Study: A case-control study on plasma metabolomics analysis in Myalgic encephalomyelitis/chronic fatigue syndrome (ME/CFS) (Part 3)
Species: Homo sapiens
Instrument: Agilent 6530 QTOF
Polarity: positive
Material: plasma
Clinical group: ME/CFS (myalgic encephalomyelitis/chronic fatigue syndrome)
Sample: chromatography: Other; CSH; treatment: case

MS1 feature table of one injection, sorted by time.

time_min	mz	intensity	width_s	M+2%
5.13	606.973	3.3e3	32	-
5.13	592.952	2.6e3	6	-
5.13	924.003	2.4e3	9	-
5.13	608.394	2.2e3	3	-
5.14	586.439	6.3e3	4	-
5.14	1667.010	5.5e3	5	98
5.14	1260.375	5.4e3	5	-
5.14	687.556	4.7e3	5	-
5.14	151.096	3.3e3	22	-
5.14	1263.384	3.1e3	4	-
5.14	764.573	2.5e3	3	-
5.14	272.262	2.5e3	5	-
5.15	708.510	4.8e3	2	-
5.15	1383.267	2.9e3	2	-
5.15	126.105	2.4e3	3	-
5.16	199.172	3.3e3	8	-
5.16	153.136	3.2e3	7	-
5.16	242.224	2.6e3	4	-
5.16	1098.836	2.5e3	3	-
5.16	300.146	5.6e3	11	-
5.16	166.100	3.5e3	8	-
5.16	883.440	2.9e3	4	-
5.16	440.220	2.4e3	5	-
5.17	275.276	4.0e3	15	-
5.17	544.917	2.6e3	2	-
5.18	242.118	2.8e3	7	-
5.19	138.125	5.1e3	27	-
5.19	258.099	3.4e3	28	-
5.19	533.905	3.3e3	8	-
5.20	1524.129	3.9e3	5	58
5.20	888.527	2.7e3	8	-
5.20	1505.136	2.3e3	7	-
5.20	300.148	7.6e3	17	-
5.20	566.944	4.7e3	23	-
5.20	744.597	3.3e3	3	-
5.20	634.501	2.4e3	8	-
5.20	368.425	2.2e3	9	-
5.21	1286.396	7.4e3	11	-
5.21	1693.025	7.2e3	5	97
5.21	743.603	6.0e3	5	-
5.21	445.364	5.8e3	4	-
5.21	844.636	4.5e3	9	-
5.21	890.546	4.2e3	9	-
5.21	1619.171	3.1e3	7	-
5.21	891.532	3.0e3	8	-
5.21	1606.150	2.5e3	6	-
5.22	749.545	6.0e3	3	-
5.22	890.538	5.0e3	10	-
5.22	206.091	4.2e3	40	-
5.22	1574.147	4.0e3	4	-
5.22	807.063	3.9e3	6	-
5.22	136.069	3.2e3	8	-
5.22	1602.169	3.1e3	5	71
5.22	1504.137	2.8e3	10	-
5.22	1409.792	2.6e3	4	-
5.22	544.924	2.6e3	24	-
5.23	188.055	8.7e3	82	-
5.23	1530.143	8.6e3	4	80
5.23	1576.159	6.8e3	5	-
5.23	922.481	4.3e3	10	100
5.23	1632.123	4.3e3	4	61
5.23	781.569	3.6e3	5	-
5.23	1098.848	3.3e3	7	-
5.23	1501.127	3.2e3	2	-
5.23	901.669	2.9e3	5	-
5.23	381.281	2.7e3	5	-
5.23	547.397	2.3e3	4	-
5.24	692.558	8.8e3	5	-
5.24	1580.157	6.2e3	8	64
5.24	552.432	4.7e3	6	-
5.24	1590.144	4.3e3	5	-
5.24	789.566	4.0e3	5	-
5.24	464.380	3.8e3	19	-
5.24	824.615	3.8e3	8	-
5.24	901.681	2.9e3	5	-
5.24	980.438	2.8e3	6	-
5.24	967.414	2.7e3	9	-
5.24	480.396	2.5e3	10	-
5.24	521.889	2.2e3	6	-
5.24	238.210	2.2e3	6	-
5.25	435.320	3.8e3	27	-
5.25	969.408	3.3e3	9	-
5.25	751.557	2.9e3	5	-
5.25	778.589	2.5e3	15	-
5.25	833.579	2.4e3	5	-
5.25	848.553	2.3e3	9	-
5.25	1287.396	6.1e3	10	71
5.25	592.948	2.9e3	12	-
5.25	610.577	2.8e3	4	-
5.25	912.456	2.6e3	10	-
5.25	982.437	2.3e3	5	-
5.26	1556.156	6.4e3	4	61
5.26	814.582	3.5e3	4	-
5.26	214.091	3.1e3	11	-
5.26	804.589	3.0e3	4	-
5.26	323.195	2.3e3	17	-
5.26	1597.161	2.2e3	4	-
5.27	255.234	5.5e3	14	-
5.28	909.453	6.1e3	11	82
5.28	795.595	3.8e3	5	-
